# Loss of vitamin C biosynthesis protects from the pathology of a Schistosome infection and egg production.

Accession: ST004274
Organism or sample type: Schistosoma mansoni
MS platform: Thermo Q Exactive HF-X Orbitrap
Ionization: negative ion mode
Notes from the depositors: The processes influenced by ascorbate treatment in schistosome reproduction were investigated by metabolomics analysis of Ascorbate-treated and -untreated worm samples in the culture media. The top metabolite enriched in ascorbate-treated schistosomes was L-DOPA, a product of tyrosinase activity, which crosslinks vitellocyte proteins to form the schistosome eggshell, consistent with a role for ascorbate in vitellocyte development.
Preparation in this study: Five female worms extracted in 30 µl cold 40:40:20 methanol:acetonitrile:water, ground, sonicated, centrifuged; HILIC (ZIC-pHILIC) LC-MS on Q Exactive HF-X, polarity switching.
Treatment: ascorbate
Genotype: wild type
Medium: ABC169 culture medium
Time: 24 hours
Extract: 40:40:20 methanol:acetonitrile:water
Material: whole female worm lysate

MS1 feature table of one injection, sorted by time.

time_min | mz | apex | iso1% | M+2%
8.05 | 359.043 | 2.1e6 | 11 | -
8.05 | 364.067 | 1.8e6 | - | -
8.05 | 370.087 | 1.5e6 | - | -
8.05 | 115.004 | 1.4e6 | - | -
8.05 | 131.082 | 1.3e6 | - | -
8.05 | 351.057 | 1.1e6 | 17 | -
8.05 | 179.038 | 2.9e5 | - | -
8.05 | 221.067 | 2.1e5 | - | -
8.05 | 243.028 | 2.1e5 | - | -
8.05 | 369.083 | 2.0e5 | - | -
8.05 | 277.033 | 1.8e5 | - | -
8.05 | 244.041 | 1.7e5 | - | -
8.05 | 242.085 | 1.3e5 | - | -
8.05 | 239.065 | 1.3e5 | - | -
8.05 | 207.041 | 1.3e5 | - | -
8.05 | 224.166 | 9.5e4 | - | -
8.07 | 174.088 | 1.7e6 | - | -
8.07 | 174.017 | 1.4e6 | - | -
8.07 | 362.094 | 3.2e5 | - | -
8.07 | 156.999 | 3.0e5 | - | -
8.07 | 346.177 | 2.5e5 | - | -
8.07 | 550.090 | 2.5e5 | - | -
8.07 | 244.059 | 1.8e5 | - | -
8.07 | 391.083 | 1.7e5 | - | -
8.07 | 449.060 | 1.5e5 | - | -
8.07 | 113.061 | 8.6e4 | - | -
8.09 | 217.083 | 2.4e6 | 12 | -
8.09 | 181.000 | 1.6e6 | - | -
8.09 | 175.067 | 8.9e5 | - | -
8.09 | 370.080 | 7.0e5 | - | -
8.09 | 175.020 | 6.7e5 | - | -
8.09 | 296.086 | 3.8e5 | - | -
8.09 | 181.054 | 3.5e5 | - | -
8.09 | 171.139 | 1.9e5 | - | -
8.09 | 379.059 | 1.9e5 | - | -
8.09 | 175.033 | 1.7e5 | - | -
8.09 | 122.985 | 1.6e5 | - | -
8.09 | 175.040 | 1.5e5 | - | -
8.09 | 381.058 | 1.5e5 | - | -
8.09 | 256.094 | 1.5e5 | - | -
8.09 | 373.087 | 1.3e5 | - | -
8.09 | 86.515 | 1.3e5 | - | -
8.09 | 213.150 | 1.3e5 | - | -
8.09 | 443.040 | 1.0e5 | - | -
8.09 | 127.040 | 9.6e4 | - | -
8.09 | 176.093 | 8.5e4 | - | -
8.11 | 175.068 | 9.7e5 | - | -
8.11 | 174.981 | 9.2e5 | - | -
8.11 | 174.983 | 8.7e5 | - | -
8.11 | 347.053 | 7.0e5 | - | -
8.11 | 528.108 | 6.6e5 | - | -
8.11 | 693.119 | 5.9e5 | - | -
8.11 | 522.087 | 4.0e5 | - | -
8.11 | 428.059 | 3.3e5 | - | -
8.11 | 182.059 | 2.5e5 | - | -
8.11 | 199.072 | 2.5e5 | - | -
8.11 | 424.033 | 2.2e5 | - | -
8.11 | 118.041 | 1.8e5 | - | -
8.11 | 269.249 | 1.2e5 | - | -
8.11 | 253.218 | 1.1e5 | - | -
8.11 | 275.102 | 9.8e4 | - | -
8.11 | 77.871 | 9.3e4 | - | -
8.13 | 403.556 | 5.5e5 | - | -
8.13 | 653.140 | 5.1e5 | - | -
8.13 | 664.118 | 4.5e5 | - | -
8.13 | 688.172 | 3.7e5 | 27 | -
8.13 | 423.030 | 2.2e5 | - | -
8.13 | 715.100 | 2.2e5 | - | -
8.13 | 368.038 | 2.0e5 | - | -
8.13 | 242.967 | 1.2e5 | - | -
8.13 | 517.141 | 1.1e5 | - | -
8.13 | 144.992 | 8.4e4 | - | -
8.15 | 88.042 | 8.1e5 | - | -
8.15 | 306.065 | 2.3e5 | - | -
8.15 | 193.035 | 2.1e5 | - | -
8.15 | 523.161 | 1.8e5 | - | -
8.15 | 675.122 | 1.8e5 | - | -
8.15 | 147.946 | 1.7e5 | - | -
8.15 | 378.089 | 1.6e5 | - | -
8.15 | 293.038 | 1.3e5 | - | -
8.15 | 89.040 | 1.2e5 | - | -
8.15 | 531.146 | 1.2e5 | - | -
8.15 | 110.987 | 9.9e4 | - | -
8.15 | 483.133 | 9.4e4 | - | -
8.15 | 185.155 | 9.3e4 | - | -
8.15 | 181.010 | 8.6e4 | - | -
8.15 | 123.056 | 8.4e4 | - | -
8.17 | 306.174 | 2.8e5 | - | -
8.17 | 216.135 | 2.6e5 | - | -
8.17 | 301.966 | 2.0e5 | - | -
8.17 | 240.970 | 1.9e5 | - | -
8.17 | 87.027 | 1.0e5 | - | -
8.17 | 136.048 | 8.5e4 | - | -
8.19 | 218.067 | 9.1e5 | - | -
8.19 | 307.115 | 7.5e5 | 17 | -
8.19 | 188.963 | 4.8e5 | - | -
8.19 | 146.041 | 3.5e5 | - | -
8.19 | 254.078 | 2.9e5 | - | -
8.19 | 205.072 | 2.2e5 | - | -
8.19 | 404.057 | 1.9e5 | - | -
8.19 | 379.083 | 1.8e5 | - | -
8.19 | 242.049 | 1.7e5 | - | -
8.19 | 245.078 | 1.6e5 | - | -
8.19 | 418.069 | 1.5e5 | - | -
8.19 | 120.035 | 1.4e5 | - | -
8.19 | 137.967 | 9.7e4 | - | -
8.21 | 328.059 | 2.3e6 | 9 | 5
8.21 | 272.089 | 2.3e6 | 9 | -
8.21 | 257.078 | 1.1e6 | - | -
8.21 | 453.102 | 8.5e5 | 17 | -
8.21 | 344.033 | 8.1e5 | 12 | -
8.21 | 377.086 | 6.5e5 | - | -
8.21 | 146.042 | 5.2e5 | - | -
8.21 | 288.066 | 3.6e5 | - | -
8.21 | 474.146 | 3.0e5 | - | -
8.21 | 367.990 | 2.8e5 | - | -
8.21 | 228.099 | 2.6e5 | - | -
8.21 | 210.089 | 2.3e5 | - | -
8.21 | 515.090 | 1.8e5 | - | -
8.21 | 76.520 | 1.7e5 | - | -
8.21 | 635.142 | 1.7e5 | - | -
8.21 | 143.046 | 1.6e5 | - | -
8.21 | 213.186 | 1.6e5 | - | -
8.21 | 128.062 | 1.3e5 | - | -
8.21 | 243.099 | 1.2e5 | - | -
8.21 | 313.088 | 1.1e5 | - | -
8.21 | 244.023 | 1.0e5 | - | -
8.21 | 657.124 | 9.6e4 | - | -
8.22 | 488.162 | 1.7e6 | 18 | -
8.22 | 304.115 | 1.2e6 | 16 | -
8.22 | 307.075 | 4.7e5 | - | -
8.22 | 184.002 | 3.2e5 | - | -
8.22 | 497.094 | 2.7e5 | - | -
8.22 | 331.055 | 2.5e5 | - | -
8.22 | 634.153 | 1.4e5 | - | -
8.22 | 404.113 | 1.3e5 | - | -
8.22 | 100.040 | 1.2e5 | - | -
8.22 | 334.126 | 1.2e5 | - | -
8.22 | 510.143 | 1.2e5 | - | -
8.22 | 212.068 | 1.1e5 | - | -
8.22 | 404.105 | 1.0e5 | - | -
8.24 | 168.028 | 1.4e6 | 7 | -
8.24 | 191.020 | 8.6e5 | - | -
8.24 | 329.081 | 3.7e5 | - | -
8.24 | 228.049 | 3.2e5 | - | -
8.24 | 147.043 | 3.0e5 | - | -
8.24 | 144.067 | 1.1e5 | - | -
8.24 | 165.041 | 1.1e5 | - | -
8.24 | 246.146 | 1.1e5 | - | -
8.24 | 126.020 | 9.8e4 | - | -
8.26 | 343.098 | 9.4e5 | - | -
8.26 | 315.081 | 8.3e5 | - | -
8.26 | 247.094 | 7.6e5 | 16 | -
8.26 | 137.987 | 2.4e5 | - | -
8.26 | 581.134 | 2.3e5 | - | -
8.26 | 353.037 | 2.2e5 | - | -
8.26 | 266.005 | 1.5e5 | - | -
8.26 | 513.067 | 1.4e5 | - | -
8.26 | 203.056 | 1.1e5 | - | -
8.26 | 121.039 | 1.1e5 | - | -
8.28 | 88.042 | 4.9e5 | - | -
8.28 | 337.078 | 4.9e5 | - | -
8.28 | 343.092 | 2.9e5 | 33 | -
8.28 | 250.031 | 1.8e5 | - | -
8.28 | 158.082 | 9.2e4 | - | -
8.28 | 103.040 | 8.5e4 | - | -
8.28 | 187.061 | 8.5e4 | - | -
8.30 | 265.019 | 2.5e5 | - | -
8.30 | 301.065 | 2.5e5 | - | -
8.30 | 283.105 | 2.4e5 | - | -
8.30 | 157.051 | 2.0e5 | - | -
8.30 | 188.056 | 1.5e5 | - | -
8.30 | 280.104 | 1.3e5 | - | -
8.30 | 137.996 | 1.1e5 | - | -
8.30 | 320.011 | 1.0e5 | - | -
8.32 | 230.013 | 1.1e6 | 9 | -
8.32 | 295.094 | 1.3e5 | - | -
8.32 | 164.035 | 1.1e5 | - | -
8.32 | 136.863 | 1.0e5 | - | -
8.34 | 132.002 | 3.8e5 | - | -
8.34 | 356.104 | 1.8e5 | - | -
8.36 | 134.047 | 1.8e6 | 5 | -
8.36 | 287.050 | 4.3e5 | - | -
8.36 | 154.012 | 3.7e5 | - | -
8.36 | 251.989 | 1.6e5 | - | -
8.36 | 236.015 | 1.5e5 | - | -
8.36 | 224.166 | 1.1e5 | - | -
8.36 | 126.031 | 1.0e5 | - | -
8.36 | 176.093 | 8.9e4 | - | -
8.36 | 228.994 | 8.6e4 | - | -
8.36 | 247.971 | 8.5e4 | - | -
8.38 | 88.056 | 2.5e5 | - | -
8.38 | 305.996 | 1.7e5 | - | -
8.38 | 170.833 | 1.7e5 | - | -
8.38 | 133.027 | 1.1e5 | - | -
8.38 | 169.986 | 9.9e4 | - | -
8.38 | 235.954 | 9.7e4 | - | -
8.38 | 155.038 | 9.2e4 | - | -
8.38 | 620.137 | 9.0e4 | - | -
8.38 | 286.912 | 8.9e4 | - | -
